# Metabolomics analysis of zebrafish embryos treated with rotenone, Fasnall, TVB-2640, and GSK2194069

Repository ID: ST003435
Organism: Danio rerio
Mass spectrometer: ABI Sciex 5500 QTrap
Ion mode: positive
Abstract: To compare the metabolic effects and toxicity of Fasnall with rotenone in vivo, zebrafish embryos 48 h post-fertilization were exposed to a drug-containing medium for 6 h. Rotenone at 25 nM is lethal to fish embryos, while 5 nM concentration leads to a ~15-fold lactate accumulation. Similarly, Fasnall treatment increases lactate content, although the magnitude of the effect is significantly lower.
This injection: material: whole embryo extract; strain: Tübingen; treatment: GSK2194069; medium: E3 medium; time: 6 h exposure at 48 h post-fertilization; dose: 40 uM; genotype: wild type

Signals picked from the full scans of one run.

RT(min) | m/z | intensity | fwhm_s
5.29 | 122.027 | 3.7e4 | 37
6.84 | 122.027 | 3.4e4 | 22
8.43 | 60.080 | 7.8e2 | 18
10.54 | 60.080 | 3.4e6 | 22
